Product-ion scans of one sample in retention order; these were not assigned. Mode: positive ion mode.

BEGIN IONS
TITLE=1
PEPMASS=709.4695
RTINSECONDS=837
132.986 458
176.867 468
379.923 458
396.748 520
452.355 489
626.381 552
641.461 677
642.474 999
644.475 520
647.001 468
END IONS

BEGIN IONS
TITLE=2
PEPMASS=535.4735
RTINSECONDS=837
129.985 578
130.969 518
158.960 674
226.952 999
265.965 746
282.270 554
303.052 470
362.936 433
533.404 445
533.583 518
END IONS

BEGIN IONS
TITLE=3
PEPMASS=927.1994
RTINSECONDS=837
148.939 341
158.968 434
197.978 372
226.950 999
265.952 298
362.930 472
379.924 354
447.905 298
895.066 310
924.172 323
END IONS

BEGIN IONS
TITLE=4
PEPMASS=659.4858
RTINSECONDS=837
121.013 319
138.015 261
184.893 225
309.264 272
345.981 272
427.285 261
591.490 999
592.497 288
656.620 256
657.628 293
END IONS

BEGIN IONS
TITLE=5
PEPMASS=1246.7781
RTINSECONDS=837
129.987 306
226.951 268
294.937 325
362.920 693
430.916 999
498.892 440
566.890 531
653.543 263
655.616 282
702.854 272
END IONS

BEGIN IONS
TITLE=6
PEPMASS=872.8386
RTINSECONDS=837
158.965 738
226.950 999
265.958 485
294.943 716
297.221 380
430.926 500
532.030 507
697.476 358
870.662 440
871.266 358
END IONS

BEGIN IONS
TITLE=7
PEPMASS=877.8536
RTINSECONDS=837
158.965 250
197.966 255
226.950 999
265.964 680
267.969 269
314.876 255
336.922 343
362.922 289
401.943 255
811.704 255
END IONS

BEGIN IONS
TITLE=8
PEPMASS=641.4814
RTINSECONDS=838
100.034 285
112.117 298
121.014 999
137.012 385
171.026 323
243.928 298
283.269 316
486.291 279
553.296 273
639.422 348
END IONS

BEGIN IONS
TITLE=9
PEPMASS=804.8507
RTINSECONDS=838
158.965 628
159.964 351
226.951 999
409.160 377
430.919 602
440.977 410
779.864 397
783.537 370
783.883 609
801.666 470
END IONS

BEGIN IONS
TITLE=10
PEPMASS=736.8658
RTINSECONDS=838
98.907 174
158.962 546
226.953 999
227.966 170
259.084 178
437.286 194
665.569 170
703.501 287
704.008 182
734.576 251
END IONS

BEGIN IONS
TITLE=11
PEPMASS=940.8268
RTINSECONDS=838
158.967 713
178.998 326
226.954 999
227.959 400
265.971 500
294.946 959
362.927 533
394.440 340
498.895 433
910.559 366
END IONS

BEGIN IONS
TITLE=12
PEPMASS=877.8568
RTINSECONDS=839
129.988 543
158.966 521
159.039 419
174.821 404
200.952 375
226.948 999
239.966 389
265.959 573
294.931 521
401.925 529
END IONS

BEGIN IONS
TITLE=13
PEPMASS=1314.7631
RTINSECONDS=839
226.951 999
226.978 267
228.959 226
263.982 206
362.926 542
430.910 732
498.886 336
566.884 267
634.875 235
702.867 235
END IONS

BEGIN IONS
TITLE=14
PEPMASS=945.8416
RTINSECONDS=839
165.130 311
200.960 390
226.952 999
265.963 529
298.922 331
362.922 450
403.955 364
430.906 417
537.880 331
687.884 324
END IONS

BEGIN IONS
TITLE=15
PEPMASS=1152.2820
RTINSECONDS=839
158.964 880
200.948 404
226.949 999
265.971 571
294.943 396
430.918 571
432.927 436
476.983 420
566.888 555
1152.275 602
END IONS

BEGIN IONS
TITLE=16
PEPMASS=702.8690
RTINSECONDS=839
158.964 503
159.967 123
203.090 85
226.950 999
430.900 151
430.973 98
679.099 100
682.568 96
688.937 98
700.405 101
END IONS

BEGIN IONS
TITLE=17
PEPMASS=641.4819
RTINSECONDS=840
137.008 380
139.027 342
171.203 374
172.006 309
205.015 322
301.218 316
336.988 309
391.296 999
573.680 316
641.482 741
END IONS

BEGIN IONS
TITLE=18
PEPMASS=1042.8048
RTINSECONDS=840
158.964 239
200.943 110
226.951 999
294.942 133
335.346 110
362.924 365
430.910 448
498.900 317
566.893 129
601.174 117
END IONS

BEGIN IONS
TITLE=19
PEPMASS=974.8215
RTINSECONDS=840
158.958 199
226.951 999
227.956 159
265.963 117
362.923 412
430.913 384
432.922 120
498.909 159
566.891 136
580.306 95
END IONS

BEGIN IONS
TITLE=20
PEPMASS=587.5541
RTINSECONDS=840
129.990 884
153.984 884
158.964 634
209.090 691
226.945 864
317.898 922
385.169 922
419.347 634
554.339 999
585.583 710
END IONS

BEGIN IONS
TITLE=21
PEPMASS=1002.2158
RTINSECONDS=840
158.970 405
197.001 287
226.952 999
297.704 300
430.899 287
457.840 287
523.479 327
743.551 300
999.642 340
1002.225 496
END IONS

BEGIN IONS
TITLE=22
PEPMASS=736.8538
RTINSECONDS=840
158.965 574
226.951 860
226.981 273
227.953 246
231.111 242
265.963 363
301.210 197
362.928 999
431.870 197
431.926 264
END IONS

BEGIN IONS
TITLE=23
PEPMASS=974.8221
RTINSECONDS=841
158.967 297
226.953 999
253.281 60
294.940 56
362.929 201
430.912 197
432.913 66
498.908 87
499.920 58
502.888 63
END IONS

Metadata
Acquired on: impact
Sample: run type: blank
Study: Psychotria Plant Extracts
Accession: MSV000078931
